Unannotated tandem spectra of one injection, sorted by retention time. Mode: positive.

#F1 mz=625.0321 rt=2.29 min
477.9894 / 5; 540.0057 / 14; 558.0166 / 4; 622.0283 / 100; 623.0313 / 20

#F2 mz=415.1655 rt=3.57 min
119.0862 / 5; 123.0424 / 9; 125.0605 / 6; 171.1208 / 6; 181.0831 / 9; 189.0441 / 10; 209.0492 / 19; 227.0612 / 50; 228.0646 / 8; 245.0721 / 100; 246.0767 / 11; 255.1206 / 6; 263.0791 / 42; 264.0864 / 7; 311.0853 / 5; 355.0850 / 6; 415.1608 / 8

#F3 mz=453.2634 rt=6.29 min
85.1034 / 5; 95.0855 / 6; 109.1024 / 7; 123.0447 / 6; 155.0119 / 5; 159.1182 / 4; 181.0823 / 6; 195.1036 / 4; 209.0774 / 5; 237.1072 / 5; 257.2489 / 11; 282.2805 / 18; 311.2604 / 13; 313.2753 / 100; 314.2791 / 18; 391.1901 / 4

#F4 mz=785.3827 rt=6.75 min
123.0435 / 7; 133.1035 / 4; 137.0552 / 5; 191.1082 / 4; 197.0786 / 8; 209.1167 / 5; 237.1108 / 8; 255.1202 / 3; 267.1197 / 4; 295.1533 / 4; 325.1741 / 5; 335.1888 / 4; 369.1899 / 3; 385.1945 / 7; 413.1774 / 4; 441.2138 / 4; 783.4166 / 4; 785.3792 / 100

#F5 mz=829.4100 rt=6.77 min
89.0626 / 5; 123.0417 / 8; 137.0591 / 6; 149.1030 / 3; 165.0539 / 3; 181.0857 / 4; 197.0800 / 5; 209.0826 / 5; 211.0970 / 3; 237.1121 / 5; 255.1241 / 4; 265.1086 / 3; 283.1208 / 4; 291.2260 / 4; 309.1705 / 3; 323.1454 / 6; 387.1938 / 3; 829.4057 / 100

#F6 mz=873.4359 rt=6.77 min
123.0405 / 12; 125.0952 / 5; 133.0893 / 7; 137.0570 / 5; 181.0824 / 4; 197.0797 / 6; 207.1028 / 4; 209.0816 / 7; 237.1135 / 6; 267.1194 / 4; 311.1522 / 4; 381.1887 / 5; 397.1953 / 4; 425.2106 / 4; 437.1738 / 4; 455.2113 / 4; 573.3018 / 4; 873.4317 / 100

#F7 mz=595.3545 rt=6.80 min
121.0646 / 8; 122.0719 / 8; 123.0413 / 11; 123.0803 / 13; 133.0877 / 8; 137.0598 / 9; 177.1101 / 8; 193.0855 / 12; 237.1151 / 9; 255.1260 / 9; 407.2092 / 10; 451.2357 / 8; 551.3312 / 11; 566.0065 / 8; 566.6613 / 8; 593.3556 / 16; 593.6700 / 9; 595.3511 / 100

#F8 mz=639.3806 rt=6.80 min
89.0609 / 8; 121.0658 / 10; 123.0422 / 9; 133.0891 / 9; 165.0931 / 8; 177.1128 / 7; 209.0790 / 7; 237.1149 / 6; 247.2100 / 4; 291.2308 / 7; 341.1626 / 5; 349.2005 / 5; 407.2132 / 5; 451.2296 / 6; 595.3596 / 8; 595.8674 / 5; 637.3664 / 7; 639.3810 / 100

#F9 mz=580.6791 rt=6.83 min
89.0604 / 14; 117.0945 / 4; 133.0869 / 17; 177.1151 / 7; 181.0876 / 5; 188.1021 / 5; 197.0798 / 4; 199.0929 / 4; 209.0818 / 6; 247.2056 / 7; 407.2057 / 8; 451.2355 / 10; 495.2601 / 5; 539.2755 / 5; 551.3229 / 6; 578.6733 / 10; 579.0051 / 8; 580.6761 / 100

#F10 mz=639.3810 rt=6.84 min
89.0609 / 4; 121.0652 / 4; 123.0417 / 3; 133.0890 / 3; 151.0780 / 2; 181.0886 / 3; 197.0824 / 4; 209.0763 / 2; 237.1080 / 2; 247.2052 / 5; 293.1396 / 3; 295.1536 / 3; 321.1740 / 3; 323.1484 / 2; 329.1653 / 3; 595.3557 / 4; 637.3976 / 4; 639.3828 / 100

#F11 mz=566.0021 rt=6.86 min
133.0877 / 17; 137.0569 / 12; 144.0780 / 15; 165.0884 / 5; 177.1126 / 5; 181.0855 / 5; 209.0745 / 6; 233.0703 / 5; 243.1248 / 5; 247.2060 / 5; 267.1192 / 7; 407.2083 / 6; 451.2329 / 8; 495.2624 / 7; 563.3181 / 5; 563.9958 / 17; 564.3279 / 11; 566.0004 / 100

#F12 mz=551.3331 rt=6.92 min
89.0637 / 5; 121.0665 / 5; 123.0824 / 2; 133.0861 / 4; 137.0605 / 2; 165.0869 / 2; 181.0533 / 2; 181.0843 / 2; 197.0846 / 2; 247.2091 / 3; 277.0963 / 2; 279.1239 / 2; 291.2322 / 3; 451.2426 / 3; 523.2776 / 3; 549.3375 / 3; 549.6452 / 2; 551.3353 / 100

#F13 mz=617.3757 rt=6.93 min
89.0612 / 4; 124.0813 / 3; 125.9918 / 3; 133.0886 / 6; 289.9455 / 4; 291.2326 / 4; 331.9561 / 6; 351.9637 / 5; 393.9763 / 11; 413.9794 / 5; 415.9776 / 5; 455.9911 / 9; 475.9971 / 9; 477.9933 / 11; 540.0108 / 34; 558.0186 / 9; 574.3271 / 3; 617.3724 / 100

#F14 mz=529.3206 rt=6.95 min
89.0601 / 5; 93.0704 / 5; 121.0654 / 8; 123.0444 / 8; 123.0806 / 4; 133.0855 / 6; 153.0549 / 4; 181.0848 / 5; 195.1021 / 8; 199.0960 / 4; 209.0854 / 4; 237.1102 / 4; 251.1291 / 4; 267.1231 / 5; 341.3120 / 4; 526.3140 / 5; 527.3331 / 6; 529.3199 / 100

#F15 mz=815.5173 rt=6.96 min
89.0601 / 1; 123.0433 / 2; 133.0842 / 1; 137.0593 / 1; 144.0768 / 1; 165.0547 / 1; 179.0678 / 2; 181.0852 / 1; 195.1023 / 1; 221.1179 / 1; 255.1200 / 1; 295.1562 / 2; 369.1863 / 1; 399.1996 / 1; 441.2147 / 1; 772.4730 / 1; 813.4075 / 1; 815.5165 / 100

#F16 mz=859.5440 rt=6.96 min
123.0435 / 1; 123.0834 / 1; 137.0601 / 1; 179.1074 / 1; 181.0863 / 1; 197.0751 / 2; 198.0884 / 1; 211.0935 / 1; 237.1127 / 2; 267.1186 / 1; 297.1634 / 1; 311.1516 / 1; 341.1714 / 1; 385.1788 / 1; 462.2470 / 1; 470.2440 / 1; 857.4500 / 1; 859.5455 / 100

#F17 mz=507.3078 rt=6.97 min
89.0611 / 5; 97.0669 / 6; 105.0697 / 4; 109.1059 / 3; 121.0658 / 6; 123.0444 / 4; 133.0827 / 4; 155.0143 / 3; 161.1326 / 3; 184.0777 / 6; 209.0813 / 4; 251.0858 / 3; 287.1461 / 4; 381.1953 / 5; 504.2563 / 3; 504.2950 / 4; 505.2859 / 5; 507.3125 / 100

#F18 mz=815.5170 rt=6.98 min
123.0423 / 1; 133.0890 / 1; 181.0863 / 1; 193.0849 / 1; 195.1039 / 1; 197.0810 / 1; 209.0799 / 1; 237.1116 / 1; 253.1030 / 1; 253.1450 / 1; 255.1178 / 1; 325.1653 / 1; 381.1987 / 1; 387.2053 / 1; 409.2230 / 1; 459.2184 / 1; 813.4813 / 1; 815.5190 / 100

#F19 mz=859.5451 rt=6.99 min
123.0433 / 2; 137.0576 / 1; 193.1241 / 1; 195.1002 / 1; 207.1010 / 1; 209.0823 / 2; 231.1058 / 1; 237.1096 / 1; 251.1238 / 1; 253.1058 / 2; 267.1198 / 1; 269.1347 / 1; 385.1904 / 1; 439.2372 / 1; 441.2084 / 2; 727.4720 / 1; 857.4305 / 1; 859.5469 / 100

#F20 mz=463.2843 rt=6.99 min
123.0420 / 76; 133.1007 / 81; 135.0780 / 46; 137.0990 / 49; 149.0928 / 58; 151.0789 / 56; 157.0999 / 48; 171.0309 / 46; 171.1179 / 50; 188.0659 / 48; 197.0796 / 55; 237.1127 / 57; 255.1174 / 50; 293.1436 / 55; 337.1628 / 100; 377.1986 / 51; 461.2663 / 75; 461.3277 / 57

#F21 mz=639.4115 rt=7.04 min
123.0415 / 1; 133.0905 / 1; 137.0603 / 1; 177.0900 / 1; 181.0847 / 1; 195.0642 / 1; 197.0805 / 1; 199.0970 / 1; 209.0812 / 1; 221.1151 / 1; 237.1128 / 1; 253.1156 / 1; 291.2390 / 1; 295.1156 / 1; 391.1929 / 1; 553.3013 / 1; 637.3625 / 1; 639.4116 / 100

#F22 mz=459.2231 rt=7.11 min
95.0844 / 43; 121.0639 / 62; 121.1041 / 50; 123.0433 / 100; 123.0820 / 67; 133.1028 / 53; 145.1033 / 43; 165.0541 / 41; 183.0628 / 74; 187.1497 / 52; 191.1830 / 43; 195.1064 / 49; 197.0811 / 54; 205.1976 / 46; 235.1734 / 48; 237.1104 / 45; 269.1388 / 48; 269.1929 / 41

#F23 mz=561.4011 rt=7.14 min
123.0431 / 11; 125.0969 / 4; 137.0572 / 6; 139.0078 / 4; 173.0959 / 4; 179.1059 / 7; 207.0978 / 4; 221.0848 / 4; 223.1004 / 7; 235.1301 / 4; 237.1143 / 4; 251.1233 / 4; 255.1259 / 4; 271.1267 / 3; 283.1186 / 4; 558.3394 / 5; 559.3276 / 5; 561.4016 / 100

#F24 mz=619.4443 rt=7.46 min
289.9465 / 6; 331.9556 / 13; 351.9622 / 7; 393.9743 / 15; 413.9818 / 14; 415.9772 / 12; 455.9917 / 16; 457.9835 / 6; 475.9960 / 24; 477.9929 / 33; 540.0101 / 100; 541.0115 / 9; 558.0217 / 33; 619.4423 / 75

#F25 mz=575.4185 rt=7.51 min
97.0677 / 3; 115.0776 / 3; 121.1037 / 3; 123.0435 / 5; 137.0583 / 5; 181.0852 / 11; 195.0994 / 6; 197.0792 / 9; 209.0798 / 3; 235.1349 / 4; 237.1161 / 3; 253.1098 / 3; 253.1421 / 4; 255.1209 / 6; 295.1557 / 3; 329.1494 / 5; 573.4009 / 4; 575.4175 / 100

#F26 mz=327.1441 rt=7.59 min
97.0655 / 10; 105.0714 / 8; 121.0628 / 11; 121.1013 / 9; 137.0598 / 10; 151.0760 / 9; 163.1475 / 8; 173.1302 / 8; 181.0833 / 9; 183.0647 / 11; 184.2067 / 16; 186.2231 / 100; 187.2280 / 26; 193.0848 / 9; 197.0794 / 11; 211.1009 / 14; 267.1211 / 12; 303.1839 / 12

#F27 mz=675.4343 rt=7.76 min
123.0409 / 11; 137.0581 / 9; 179.0698 / 8; 181.0871 / 8; 184.0757 / 4; 197.0801 / 11; 221.1152 / 4; 223.0973 / 7; 253.1118 / 7; 295.1515 / 4; 311.1501 / 10; 329.1587 / 10; 357.1542 / 5; 476.2773 / 6; 603.3773 / 9; 604.3798 / 6; 673.4380 / 5; 675.4326 / 100

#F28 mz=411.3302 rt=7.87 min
107.0869 / 86; 109.1005 / 45; 121.1022 / 45; 123.0410 / 100; 147.0831 / 39; 147.1198 / 50; 157.1036 / 56; 161.1327 / 52; 165.0530 / 44; 179.0702 / 50; 179.1078 / 43; 209.0845 / 60; 223.0951 / 94; 237.1121 / 43; 295.1503 / 47; 317.2127 / 55; 409.2196 / 46; 411.3302 / 48

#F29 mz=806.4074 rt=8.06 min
123.0413 / 14; 169.0881 / 7; 179.1034 / 9; 181.0829 / 9; 195.1005 / 14; 197.0780 / 16; 209.0837 / 10; 223.0923 / 7; 237.1110 / 8; 244.1266 / 8; 253.1049 / 6; 255.1211 / 9; 311.1513 / 7; 353.1587 / 6; 369.1847 / 9; 415.2013 / 8; 803.5341 / 6; 806.4030 / 100

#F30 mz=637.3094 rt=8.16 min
123.0435 / 13; 147.1222 / 6; 181.0850 / 9; 195.0994 / 8; 197.0806 / 7; 209.0800 / 6; 237.1094 / 6; 329.1583 / 6; 337.0277 / 35; 393.0879 / 38; 394.0969 / 6; 469.1233 / 12; 525.1873 / 40; 526.1833 / 13; 552.2767 / 6; 581.2449 / 100; 582.2495 / 31; 637.3080 / 31

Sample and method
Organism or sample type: Ceratotherium simum simum
Acquired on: maXis
Preparation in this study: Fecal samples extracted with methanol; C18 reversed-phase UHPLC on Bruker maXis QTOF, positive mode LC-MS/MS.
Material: feces
Method: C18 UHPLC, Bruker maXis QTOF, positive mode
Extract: methanol
Dataset: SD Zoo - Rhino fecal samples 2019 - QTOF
